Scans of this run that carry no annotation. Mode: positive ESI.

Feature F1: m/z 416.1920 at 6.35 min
msms <- data.frame(mz = c(215.1071, 233.1181, 243.1023, 261.1122, 271.0966, 275.1282, 289.1071, 293.1384, 303.1225, 303.1592, 307.1171, 321.1336, 331.1181, 335.1123, 335.1496, 339.1439, 349.1287, 353.1599, 363.1445, 367.1391, 381.1533, 381.1982),
  i = c(433, 374, 499, 462, 461, 420, 629, 380, 702, 390, 369, 847, 416, 369, 496, 469, 888, 542, 448, 1000, 783, 363))

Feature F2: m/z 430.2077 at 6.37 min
msms <- data.frame(mz = c(117.0548, 229.1227, 243.1015, 257.1173, 275.1280, 285.1122, 289.1079, 289.1436, 303.1227, 317.1388, 321.1336, 335.1124, 335.1496, 345.1338, 349.1652, 363.1445, 367.1342, 367.1795, 377.1582, 381.1092, 381.1588, 395.1727),
  i = c(466, 463, 386, 538, 469, 490, 388, 498, 562, 763, 558, 419, 728, 594, 566, 845, 393, 407, 665, 452, 831, 1000))

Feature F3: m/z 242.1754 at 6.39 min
msms <- data.frame(mz = c(81.0702, 83.0858, 91.0545, 93.0700, 95.0857, 97.0650, 105.0701, 107.0857, 119.0858, 121.1014, 123.0806, 133.1014, 135.1170, 137.1327, 147.1171, 161.1328, 171.1171, 179.1433, 189.1277, 207.1383, 224.1650, 225.1489),
  i = c(157, 61, 59, 64, 242, 70, 121, 53, 181, 84, 133, 160, 108, 141, 104, 1000, 228, 611, 387, 331, 62, 224))

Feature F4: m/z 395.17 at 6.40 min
msms <- data.frame(mz = c(119.0858, 171.1168, 173.0962, 187.1123, 201.0917, 211.1125, 229.1222, 257.1181, 257.1548, 271.1332, 285.1129, 285.1491, 289.1440, 299.1286, 317.1391, 331.1548, 345.1341, 359.1497, 363.1481, 377.1607, 378.1581, 395.1702),
  i = c(250, 261, 299, 271, 242, 274, 339, 377, 274, 429, 256, 296, 314, 416, 450, 409, 275, 319, 385, 524, 294, 1000))

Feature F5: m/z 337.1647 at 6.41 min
msms <- data.frame(mz = c(143.0856, 145.1014, 157.1014, 161.0958, 171.1169, 173.0964, 185.0966, 189.0912, 199.1116, 203.1068, 213.1277, 217.1228, 231.1018, 231.1382, 241.1221, 245.1540, 259.1333, 273.1489, 291.1593, 301.1471, 319.1542, 337.1654),
  i = c(81, 107, 118, 88, 86, 83, 85, 95, 89, 107, 94, 133, 88, 115, 107, 84, 147, 134, 115, 108, 211, 1000))

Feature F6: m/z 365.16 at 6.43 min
msms <- data.frame(mz = c(107.0857, 157.1018, 171.1170, 173.0966, 199.1121, 213.1278, 227.1070, 241.1227, 245.1172, 259.1333, 269.1205, 273.1502, 287.1298, 301.1450, 305.1401, 319.1555, 329.1397, 329.1765, 333.1391, 347.1502, 347.1858, 365.1601),
  i = c(191, 244, 219, 195, 242, 211, 235, 273, 276, 247, 214, 185, 307, 274, 208, 239, 199, 217, 215, 338, 252, 1000))

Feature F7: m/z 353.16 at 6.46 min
msms <- data.frame(mz = c(121.1013, 145.1013, 159.1174, 161.0966, 173.0961, 177.0912, 187.1117, 203.1065, 215.1072, 229.1229, 233.1168, 243.1009, 243.1372, 247.1330, 257.1176, 275.1283, 289.1433, 293.1392, 317.1391, 317.1708, 335.1493, 353.1588),
  i = c(225, 232, 234, 242, 334, 242, 331, 257, 307, 341, 281, 262, 294, 304, 322, 479, 299, 242, 227, 234, 405, 1000))

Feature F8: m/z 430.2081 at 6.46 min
msms <- data.frame(mz = c(215.1077, 229.1234, 257.1176, 275.1280, 285.1126, 289.1078, 289.1434, 303.1227, 317.1392, 321.1348, 331.1195, 335.1491, 345.1339, 349.1287, 349.1656, 353.1606, 363.1451, 377.1599, 381.1575, 395.1313, 395.1730, 413.1847),
  i = c(432, 516, 605, 524, 629, 439, 433, 607, 773, 565, 447, 977, 523, 475, 625, 482, 982, 608, 930, 406, 1000, 530))

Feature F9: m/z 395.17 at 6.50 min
msms <- data.frame(mz = c(157.1014, 183.1171, 187.1121, 197.0966, 215.1069, 229.1228, 239.1084, 243.1013, 243.1386, 253.1235, 257.1171, 257.1544, 271.1328, 299.1281, 303.1595, 313.1431, 317.1394, 331.1546, 345.1345, 359.1488, 377.1570, 395.1695),
  i = c(304, 259, 259, 295, 362, 425, 296, 281, 258, 238, 335, 253, 457, 417, 263, 316, 480, 342, 299, 258, 409, 1000))

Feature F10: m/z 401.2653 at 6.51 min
msms <- data.frame(mz = c(96.0809, 97.0650, 114.0916, 129.0912, 146.1178, 178.1229, 180.1385, 206.1180, 224.1286, 228.1601, 256.1547, 401.2652),
  i = c(528, 46, 1000, 555, 115, 162, 88, 570, 805, 195, 980, 732))

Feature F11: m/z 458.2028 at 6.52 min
msms <- data.frame(mz = c(215.1072, 257.1178, 285.1126, 299.1281, 303.1225, 317.1388, 331.1178, 331.1550, 345.1336, 349.1289, 363.1449, 373.1255, 377.1212, 377.1582, 381.1540, 391.1336, 391.1840, 395.1720, 405.1552, 409.1480, 423.1605, 447.3496),
  i = c(428, 461, 621, 493, 525, 417, 554, 443, 747, 550, 949, 453, 397, 393, 448, 787, 577, 515, 474, 1000, 920, 450))

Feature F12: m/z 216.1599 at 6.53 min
msms <- data.frame(mz = c(81.0701, 86.0602, 93.0700, 101.0599, 121.1014, 129.0548, 138.1279, 139.1119, 149.0963, 156.1386, 184.1335),
  i = c(31, 32, 30, 86, 153, 72, 51, 138, 44, 389, 1000))

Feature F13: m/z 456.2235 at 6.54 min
msms <- data.frame(mz = c(269.1186, 287.1293, 301.1082, 315.1237, 315.1607, 329.1027, 329.1399, 343.1558, 347.1513, 357.1710, 361.1276, 361.1667, 375.1838, 389.1646, 393.1492, 393.2005, 403.1767, 407.1253, 407.1815, 421.1461, 421.1931, 447.3496),
  i = c(360, 383, 363, 498, 378, 374, 674, 748, 454, 372, 715, 623, 541, 720, 372, 375, 664, 587, 488, 500, 1000, 365))

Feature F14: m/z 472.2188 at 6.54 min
msms <- data.frame(mz = c(89.0600, 117.0548, 117.0914, 131.0703, 211.1133, 299.1279, 303.1232, 313.1435, 317.1397, 327.1236, 331.1548, 345.1344, 359.1497, 363.1459, 377.1164, 377.1632, 387.1418, 405.1562, 419.1686, 423.1676, 437.1854, 447.3474),
  i = c(593, 714, 471, 352, 369, 512, 377, 384, 382, 557, 466, 436, 642, 360, 428, 539, 516, 716, 625, 756, 1000, 370))

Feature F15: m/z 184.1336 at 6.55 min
msms <- data.frame(mz = c(86.0603, 93.0700, 114.0552, 121.1014, 138.1279, 139.1120, 156.1387, 184.1337),
  i = c(144, 40, 51, 79, 44, 37, 1000, 404))

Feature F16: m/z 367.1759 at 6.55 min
msms <- data.frame(mz = c(81.0702, 107.0858, 145.1014, 173.0965, 187.1124, 201.1278, 215.1081, 229.0868, 229.1223, 243.1387, 261.1480, 271.1334, 289.1078, 289.1434, 303.1593, 307.1553, 317.1390, 331.1541, 335.1499, 349.1660, 350.1666, 367.1763),
  i = c(369, 353, 358, 458, 386, 347, 439, 338, 576, 500, 340, 499, 338, 666, 549, 357, 464, 443, 378, 639, 342, 1000))

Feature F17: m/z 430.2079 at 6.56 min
msms <- data.frame(mz = c(171.0657, 207.0658, 243.1022, 257.1180, 261.1129, 271.1342, 275.1282, 285.1123, 303.1230, 317.1389, 321.1338, 335.1495, 345.1343, 349.1347, 349.1647, 353.1604, 363.1449, 367.1760, 377.1581, 381.1570, 395.1722, 413.1867),
  i = c(383, 376, 440, 477, 387, 355, 458, 366, 536, 740, 481, 742, 483, 353, 448, 377, 865, 443, 680, 764, 1000, 487))

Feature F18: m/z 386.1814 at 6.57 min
msms <- data.frame(mz = c(203.1066, 231.1022, 245.1170, 249.1124, 259.0973, 263.1278, 273.1134, 273.1452, 277.1086, 291.1232, 305.1386, 305.1748, 309.1330, 319.1180, 319.1544, 323.1492, 333.1396, 333.1650, 337.1287, 351.1442, 351.1815, 369.1549),
  i = c(375, 472, 510, 367, 376, 337, 453, 333, 351, 857, 487, 407, 366, 691, 378, 586, 365, 375, 994, 1000, 609, 579))

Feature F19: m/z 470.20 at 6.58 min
msms <- data.frame(mz = c(99.0441, 161.0966, 241.1231, 287.1286, 297.1120, 301.1438, 315.1229, 315.1598, 329.1379, 329.1746, 343.1228, 343.1516, 357.1342, 357.1713, 361.1245, 375.1423, 375.1859, 389.1584, 403.1358, 421.1446, 435.1570, 447.3464),
  i = c(378, 351, 357, 396, 432, 416, 486, 461, 521, 361, 411, 417, 467, 576, 375, 637, 396, 379, 802, 584, 1000, 355))

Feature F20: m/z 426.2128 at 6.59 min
msms <- data.frame(mz = c(253.1230, 271.1342, 285.1493, 299.1283, 303.1601, 313.1444, 327.1603, 331.1187, 331.1552, 341.1400, 345.1710, 349.1638, 359.1510, 363.1442, 363.1812, 373.1648, 377.1152, 377.1634, 391.1369, 391.1779, 409.1462, 409.1922),
  i = c(334, 316, 301, 279, 275, 441, 277, 298, 594, 265, 523, 302, 481, 286, 367, 508, 323, 519, 352, 1000, 289, 753))

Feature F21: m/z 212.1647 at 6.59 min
msms <- data.frame(mz = c(79.0545, 81.0701, 83.0857, 93.0700, 95.0856, 97.0649, 97.1012, 100.0758, 107.0856, 109.1013, 111.0805, 114.0915, 121.1012, 135.1169, 149.1327, 159.1170, 166.1592, 167.1432, 177.1274, 184.1698, 194.1540, 212.1645),
  i = c(66, 247, 276, 250, 102, 122, 50, 78, 194, 72, 116, 70, 123, 75, 608, 144, 779, 200, 73, 121, 107, 1000))

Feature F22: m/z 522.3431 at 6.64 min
msms <- data.frame(mz = c(81.0703, 93.0701, 105.0703, 107.0854, 109.0651, 109.1016, 110.0966, 133.1019, 135.0806, 143.0863, 145.1014, 151.0759, 161.0971, 173.0963, 177.0916, 179.0711, 447.3483, 448.3448, 486.3215, 487.1963, 504.3333, 522.3443),
  i = c(65, 77, 35, 25, 27, 30, 461, 36, 30, 25, 30, 26, 63, 28, 25, 35, 32, 110, 124, 77, 416, 1000))

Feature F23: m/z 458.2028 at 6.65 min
msms <- data.frame(mz = c(257.1182, 271.0980, 285.1121, 289.1069, 299.1279, 303.1227, 313.1063, 317.1387, 331.1177, 331.1543, 345.1332, 345.1709, 363.1441, 373.1253, 377.1623, 381.1554, 391.1341, 391.1840, 395.1685, 409.1467, 423.1601, 447.3471),
  i = c(429, 410, 472, 427, 445, 601, 392, 482, 772, 389, 645, 401, 777, 418, 373, 481, 814, 420, 378, 1000, 900, 364))

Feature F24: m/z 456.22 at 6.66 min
msms <- data.frame(mz = c(283.1332, 287.1280, 301.1435, 315.1229, 315.1586, 329.1386, 333.1335, 343.1545, 347.1495, 361.1278, 361.1667, 371.1497, 375.1430, 375.1833, 379.1808, 389.1154, 389.1625, 403.1775, 407.1239, 407.1785, 421.1454, 421.1928),
  i = c(481, 490, 492, 473, 404, 503, 433, 611, 490, 576, 695, 469, 462, 421, 432, 440, 697, 565, 602, 724, 526, 1000))

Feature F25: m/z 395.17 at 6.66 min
msms <- data.frame(mz = c(145.1014, 169.1012, 183.1169, 194.1155, 199.1124, 201.0919, 211.1122, 229.1226, 257.1175, 271.1337, 275.1278, 285.1143, 285.1479, 299.1281, 299.1639, 303.1236, 317.1386, 345.0541, 345.1318, 363.1422, 377.1572, 395.1725),
  i = c(279, 280, 305, 615, 288, 324, 307, 371, 393, 419, 281, 319, 289, 365, 304, 324, 460, 318, 376, 393, 436, 1000))

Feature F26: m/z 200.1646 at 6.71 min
msms <- data.frame(mz = c(79.0544, 81.0700, 83.0857, 84.0809, 85.0649, 91.0543, 93.0699, 95.0855, 97.0648, 100.0757, 105.0699, 107.0856, 109.0648, 109.1012, 123.1168, 133.1012, 148.1121, 150.1278, 151.1118, 168.1384, 183.1380, 200.1645),
  i = c(66, 364, 41, 33, 47, 322, 105, 52, 33, 39, 184, 203, 37, 347, 194, 588, 96, 84, 353, 269, 57, 1000))

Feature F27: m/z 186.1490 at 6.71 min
msms <- data.frame(mz = c(79.0544, 81.0700, 83.0856, 85.0648, 91.0542, 95.0854, 105.0698, 107.0855, 109.1011, 123.1167, 133.1010, 151.1117, 169.1222, 186.1487),
  i = c(55, 1000, 44, 309, 123, 36, 43, 72, 143, 351, 327, 212, 153, 57))

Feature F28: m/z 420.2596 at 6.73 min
msms <- data.frame(mz = c(87.0443, 89.0599, 91.0543, 93.0700, 121.0650, 123.0808, 133.0861, 147.0806, 149.0961, 163.0758, 165.0913, 177.1125, 199.1118, 209.1174, 216.1758, 247.0966, 272.1362, 293.1026, 353.1247, 371.1333, 403.1756, 403.2329),
  i = c(55, 672, 61, 179, 1000, 38, 487, 110, 39, 49, 530, 123, 42, 243, 68, 45, 56, 51, 39, 45, 85, 196))

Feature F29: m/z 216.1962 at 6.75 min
msms <- data.frame(mz = c(81.0701, 83.0857, 85.0649, 93.0699, 95.0856, 97.0649, 97.1012, 100.0757, 107.0856, 109.1013, 111.0805, 114.0914, 121.1013, 123.1169, 125.0962, 135.1169, 139.1118, 163.1483, 181.1588, 198.1854, 199.1694, 216.1957),
  i = c(284, 434, 53, 130, 197, 164, 365, 68, 304, 98, 170, 62, 248, 80, 153, 98, 71, 1000, 513, 240, 47, 110))

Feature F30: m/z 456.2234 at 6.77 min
msms <- data.frame(mz = c(201.0912, 227.1083, 259.1329, 273.1119, 283.1329, 287.1273, 297.1492, 301.1432, 329.1382, 343.1545, 361.1268, 361.1657, 375.1410, 389.1151, 389.1636, 403.1737, 407.1330, 407.1795, 421.1452, 421.1927, 439.2056, 447.3492),
  i = c(418, 402, 408, 409, 402, 403, 466, 432, 683, 763, 599, 605, 459, 404, 773, 527, 657, 661, 470, 1000, 490, 422))

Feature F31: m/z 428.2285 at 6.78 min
msms <- data.frame(mz = c(117.0547, 245.1169, 255.1018, 273.1126, 287.1281, 301.1066, 315.1225, 315.1594, 319.1545, 333.1334, 333.1704, 347.1825, 351.1438, 361.1278, 361.1659, 365.1599, 375.1827, 379.1354, 379.1829, 393.1536, 393.1930, 411.1609),
  i = c(425, 474, 463, 442, 445, 440, 536, 607, 415, 946, 561, 473, 500, 726, 637, 505, 680, 843, 508, 1000, 876, 708))

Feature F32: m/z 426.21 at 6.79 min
msms <- data.frame(mz = c(229.1224, 243.1380, 257.1546, 271.1335, 285.1495, 299.1287, 299.1647, 313.1444, 317.1397, 327.1603, 331.1554, 341.1397, 345.1712, 349.1661, 359.1507, 363.1433, 363.1820, 373.1657, 377.1614, 391.1768, 409.1477, 409.1913),
  i = c(271, 284, 306, 304, 383, 365, 267, 627, 298, 316, 659, 300, 555, 336, 657, 279, 397, 496, 813, 1000, 300, 700))

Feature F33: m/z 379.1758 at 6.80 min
msms <- data.frame(mz = c(157.1007, 159.0805, 171.1175, 199.1121, 213.0920, 213.1276, 227.1069, 241.1228, 255.1384, 259.1326, 269.1182, 273.1493, 283.1331, 287.1284, 301.1439, 315.1587, 319.1544, 329.1386, 343.1544, 347.1527, 361.1638, 379.1752),
  i = c(233, 206, 245, 225, 211, 222, 226, 355, 293, 211, 212, 217, 254, 262, 377, 277, 364, 225, 212, 241, 380, 1000))

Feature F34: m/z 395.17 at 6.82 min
msms <- data.frame(mz = c(157.1015, 211.1121, 215.1072, 229.1234, 239.1074, 243.1021, 257.1172, 271.1334, 285.1122, 289.1432, 299.1277, 299.1644, 303.1227, 317.1385, 317.1750, 331.1546, 335.1496, 345.1322, 363.1442, 377.1609, 377.2043, 395.1690),
  i = c(289, 235, 229, 315, 251, 225, 277, 375, 312, 233, 340, 262, 327, 442, 254, 292, 232, 256, 367, 276, 280, 1000))

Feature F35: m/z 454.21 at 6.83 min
msms <- data.frame(mz = c(253.1228, 281.1175, 285.1125, 299.1270, 313.1430, 317.1387, 327.1592, 331.1541, 341.1391, 345.1335, 355.1540, 359.1494, 373.1640, 377.1598, 387.1414, 391.1762, 401.1586, 401.2038, 405.1554, 419.1637, 419.2095, 437.1770),
  i = c(374, 357, 384, 476, 500, 395, 440, 402, 489, 399, 353, 759, 592, 487, 680, 444, 432, 567, 982, 1000, 537, 509))

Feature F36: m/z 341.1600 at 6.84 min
msms <- data.frame(mz = c(149.0235, 161.0961, 167.0338, 189.0910, 193.0497, 203.1064, 231.1018, 235.0963, 253.1071, 255.0862, 263.1282, 279.1227, 323.1487),
  i = c(493, 31, 48, 30, 1000, 38, 32, 46, 328, 221, 44, 737, 47))

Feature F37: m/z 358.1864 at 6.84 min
msms <- data.frame(mz = c(139.0391, 149.0235, 167.0343, 193.0497, 231.1027, 235.0971, 245.1177, 253.1072, 255.0863, 263.1279, 279.1227, 291.1227, 295.1537, 309.1323, 323.1492, 341.1596),
  i = c(39, 297, 47, 1000, 34, 46, 36, 306, 327, 56, 881, 47, 32, 52, 97, 111))

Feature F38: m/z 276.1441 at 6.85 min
msms <- data.frame(mz = c(87.0442, 155.0704, 167.0705, 173.0811, 199.0969, 227.0919, 241.1071, 259.1176, 276.1443),
  i = c(230, 1000, 42, 201, 48, 39, 107, 569, 139))

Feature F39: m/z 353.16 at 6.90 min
msms <- data.frame(mz = c(119.0857, 145.1014, 159.1174, 173.0962, 187.1121, 191.1068, 201.1281, 215.1072, 229.1226, 231.0848, 233.1167, 247.1333, 257.1177, 261.1114, 275.1284, 289.1439, 293.1392, 303.1227, 317.1377, 321.1345, 335.1491, 353.1572),
  i = c(129, 148, 142, 165, 188, 153, 132, 205, 244, 193, 144, 153, 161, 148, 207, 132, 131, 156, 143, 181, 167, 1000))

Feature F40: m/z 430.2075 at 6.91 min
msms <- data.frame(mz = c(187.1116, 243.1022, 257.1172, 275.1282, 285.1125, 289.1435, 293.1386, 303.1228, 307.1543, 317.1390, 321.1332, 331.1169, 335.1490, 345.1336, 345.1665, 349.1640, 353.1607, 363.1440, 377.1572, 381.1568, 395.1686, 413.1879),
  i = c(363, 443, 551, 625, 362, 465, 370, 727, 371, 631, 672, 515, 834, 479, 380, 373, 362, 1000, 489, 910, 741, 446))

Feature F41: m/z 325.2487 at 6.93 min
msms <- data.frame(mz = c(107.0854, 119.0858, 121.1014, 133.1012, 145.1013, 147.1173, 159.1173, 161.0963, 175.1118, 187.1122, 205.0862, 215.1071, 229.1231, 233.0811, 233.1171, 247.1325, 261.1475, 273.1847, 275.1285, 290.2111, 293.1382, 307.1542),
  i = c(597, 625, 670, 639, 606, 637, 589, 671, 656, 649, 616, 735, 703, 614, 580, 839, 678, 913, 789, 643, 597, 1000))

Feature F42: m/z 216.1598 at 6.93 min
msms <- data.frame(mz = c(86.0966, 128.1071, 170.1178, 174.1491, 216.1595),
  i = c(717, 631, 1000, 114, 34))

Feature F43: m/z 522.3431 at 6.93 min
msms <- data.frame(mz = c(81.0337, 81.0702, 91.0543, 93.0699, 95.0856, 107.0860, 109.0650, 110.0966, 111.0445, 119.0857, 133.1019, 135.0802, 163.0759, 183.0807, 416.3152, 434.3268, 447.3463, 486.3230, 487.1974, 504.3329, 505.2084, 522.3437),
  i = c(16, 45, 30, 66, 16, 17, 33, 482, 15, 16, 16, 25, 15, 15, 91, 168, 15, 49, 38, 177, 16, 1000))

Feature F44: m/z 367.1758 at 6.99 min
msms <- data.frame(mz = c(109.0652, 173.0963, 187.1119, 201.0907, 215.1071, 229.1230, 243.1020, 243.1384, 247.1328, 257.1171, 261.1488, 271.1338, 275.1288, 289.1443, 303.1589, 307.1540, 317.1388, 331.1548, 335.1506, 349.1651, 350.1672, 367.1750),
  i = c(374, 476, 443, 510, 545, 728, 411, 598, 485, 528, 412, 672, 429, 609, 439, 551, 543, 416, 488, 548, 377, 1000))

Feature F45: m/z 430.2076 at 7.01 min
msms <- data.frame(mz = c(207.0654, 215.1074, 229.1225, 257.1175, 275.1305, 285.1125, 289.1435, 303.0865, 303.1227, 317.1382, 321.0970, 321.1337, 331.1176, 335.1494, 349.1333, 349.1653, 353.1203, 363.1441, 377.1564, 381.1090, 381.1567, 395.1738),
  i = c(775, 467, 380, 490, 402, 465, 415, 433, 759, 585, 381, 502, 476, 803, 391, 372, 376, 1000, 376, 372, 870, 709))

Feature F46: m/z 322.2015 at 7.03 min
msms <- data.frame(mz = c(81.0700, 83.0493, 87.0442, 101.0597, 111.0805, 115.0754, 121.0649, 124.0758, 133.0860, 138.0917, 154.1230, 192.1383, 220.1333, 222.1497, 238.1441, 286.1800, 290.1029, 290.1393, 304.1595, 304.1908, 305.1384, 322.2016),
  i = c(23, 24, 48, 18, 20, 113, 128, 63, 22, 30, 21, 22, 57, 21, 25, 41, 39, 29, 20, 255, 33, 1000))

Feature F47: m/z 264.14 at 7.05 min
msms <- data.frame(mz = c(105.0467, 111.0442, 115.0755, 122.0732, 204.1153, 232.1103, 264.1364),
  i = c(37, 71, 31, 144, 700, 1000, 92))

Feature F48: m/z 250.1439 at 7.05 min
msms <- data.frame(mz = c(94.0652, 97.0649, 134.0965, 148.1123, 162.0915, 162.1279, 172.1124, 176.1069, 190.1228, 191.1306, 232.1306, 250.1435),
  i = c(18, 151, 66, 16, 80, 62, 35, 21, 353, 53, 15, 1000))

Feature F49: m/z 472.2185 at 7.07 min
msms <- data.frame(mz = c(89.0600, 99.0441, 119.0857, 123.0804, 229.1227, 257.1168, 271.1327, 285.1117, 299.1273, 313.1072, 313.1440, 317.1383, 327.1227, 331.1544, 345.1331, 359.1490, 363.1436, 373.1276, 377.1598, 405.1541, 423.1652, 437.1819),
  i = c(430, 476, 379, 393, 404, 503, 396, 565, 607, 452, 423, 569, 485, 567, 679, 400, 462, 394, 777, 798, 1000, 976))

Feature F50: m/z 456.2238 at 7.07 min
msms <- data.frame(mz = c(99.0444, 149.0234, 273.1125, 287.1279, 301.1065, 301.1437, 311.1278, 315.1553, 329.1387, 343.1542, 347.1490, 361.1288, 361.1658, 371.1462, 375.1805, 379.1785, 389.1597, 393.1964, 403.1719, 407.1314, 407.1773, 421.1911),
  i = c(521, 443, 445, 475, 500, 535, 425, 426, 434, 841, 467, 532, 696, 486, 416, 461, 991, 476, 582, 532, 856, 1000))

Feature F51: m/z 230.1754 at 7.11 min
msms <- data.frame(mz = c(85.0649, 88.1122, 111.0441, 115.0754, 170.1541, 198.1489, 230.1737),
  i = c(43, 179, 80, 31, 792, 1000, 56))

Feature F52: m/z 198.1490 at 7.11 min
msms <- data.frame(mz = c(85.0650, 88.1122, 152.1436, 170.1541, 198.1490),
  i = c(47, 107, 46, 1000, 231))

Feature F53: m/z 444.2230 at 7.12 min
msms <- data.frame(mz = c(99.0442, 257.1164, 271.1330, 275.1283, 289.1071, 299.1279, 303.1221, 317.1387, 331.1551, 335.1129, 335.1493, 349.1284, 349.1653, 359.1489, 367.1358, 377.1186, 377.1628, 391.1764, 395.1252, 395.1751, 409.1473, 409.1944),
  i = c(460, 447, 460, 487, 493, 554, 566, 597, 563, 462, 590, 461, 735, 500, 446, 539, 1000, 495, 631, 932, 592, 673))

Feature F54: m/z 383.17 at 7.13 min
msms <- data.frame(mz = c(119.0855, 147.0801, 157.1011, 173.0960, 185.0961, 189.0907, 203.1070, 217.1224, 227.1078, 231.1017, 231.1377, 241.1228, 245.1178, 259.1345, 273.1115, 287.1281, 287.1643, 291.1230, 305.1379, 333.1338, 351.1429, 383.1720),
  i = c(395, 337, 358, 384, 356, 363, 465, 372, 465, 452, 364, 437, 634, 385, 455, 526, 345, 330, 552, 369, 433, 1000))

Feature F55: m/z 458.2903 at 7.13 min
msms <- data.frame(mz = c(95.0856, 107.0857, 119.0857, 145.1014, 157.1014, 159.1171, 161.0966, 173.0961, 251.1447, 269.1537, 297.1497, 315.1588, 331.1166, 333.1690, 345.1324, 363.1424, 391.1307, 391.1827, 409.1443, 423.1559, 447.3474, 458.2878),
  i = c(222, 121, 120, 189, 174, 124, 153, 123, 139, 230, 227, 294, 133, 150, 138, 147, 129, 135, 174, 132, 129, 1000))

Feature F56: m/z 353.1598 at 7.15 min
msms <- data.frame(mz = c(119.0855, 133.1010, 157.1011, 171.1167, 173.0962, 187.1118, 201.0906, 215.1069, 229.1224, 233.1167, 243.1015, 243.1375, 247.1333, 257.1176, 261.1125, 275.1279, 293.1388, 303.1222, 321.1329, 335.1496, 335.1830, 353.1577),
  i = c(84, 88, 78, 77, 107, 112, 99, 143, 89, 92, 94, 77, 86, 86, 102, 133, 97, 87, 91, 107, 77, 1000))

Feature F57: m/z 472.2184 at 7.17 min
msms <- data.frame(mz = c(243.1020, 245.1176, 257.1178, 271.1331, 285.1122, 289.1076, 299.1276, 313.1435, 317.1384, 327.1220, 327.1594, 331.1547, 341.1391, 345.1333, 359.1488, 359.1865, 363.1449, 377.1599, 395.1709, 405.1517, 423.1665, 437.1801),
  i = c(339, 344, 441, 442, 462, 354, 469, 360, 518, 418, 388, 384, 353, 747, 559, 354, 457, 765, 352, 668, 1000, 625))

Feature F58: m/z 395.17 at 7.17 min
msms <- data.frame(mz = c(157.1016, 171.1167, 201.0908, 211.1125, 215.1070, 229.1227, 239.1076, 243.1381, 257.1174, 271.1342, 285.1130, 289.1448, 299.1295, 299.1656, 317.1396, 331.1911, 335.1487, 345.1346, 359.1876, 363.1420, 377.1568, 395.1696),
  i = c(295, 327, 269, 259, 334, 273, 273, 257, 369, 378, 281, 308, 344, 328, 338, 272, 256, 296, 268, 308, 322, 1000))

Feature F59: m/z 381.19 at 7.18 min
msms <- data.frame(mz = c(107.0855, 119.0856, 133.1015, 157.1012, 171.1169, 173.0969, 201.0911, 201.1274, 215.1076, 225.1278, 229.1224, 257.1534, 271.0991, 271.1280, 275.1275, 285.1485, 303.1224, 303.1595, 331.1536, 349.1260, 363.1810, 381.1916),
  i = c(602, 635, 637, 661, 606, 694, 693, 612, 1000, 610, 675, 663, 633, 605, 597, 829, 799, 950, 749, 726, 863, 882))

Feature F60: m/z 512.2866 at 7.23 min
msms <- data.frame(mz = c(83.0494, 89.0597, 93.0701, 95.0493, 97.0650, 107.0857, 109.0650, 119.0856, 147.0807, 167.0707, 173.0965, 191.1064, 339.1594, 353.1759, 399.1807, 445.1950, 447.3481, 463.2031, 476.3075, 477.1630, 477.2158, 512.2878),
  i = c(118, 69, 113, 112, 112, 144, 115, 69, 120, 129, 110, 71, 106, 101, 134, 193, 123, 73, 186, 81, 182, 1000))

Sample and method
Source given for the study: environmental samples
Acquired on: Q Exactive
Study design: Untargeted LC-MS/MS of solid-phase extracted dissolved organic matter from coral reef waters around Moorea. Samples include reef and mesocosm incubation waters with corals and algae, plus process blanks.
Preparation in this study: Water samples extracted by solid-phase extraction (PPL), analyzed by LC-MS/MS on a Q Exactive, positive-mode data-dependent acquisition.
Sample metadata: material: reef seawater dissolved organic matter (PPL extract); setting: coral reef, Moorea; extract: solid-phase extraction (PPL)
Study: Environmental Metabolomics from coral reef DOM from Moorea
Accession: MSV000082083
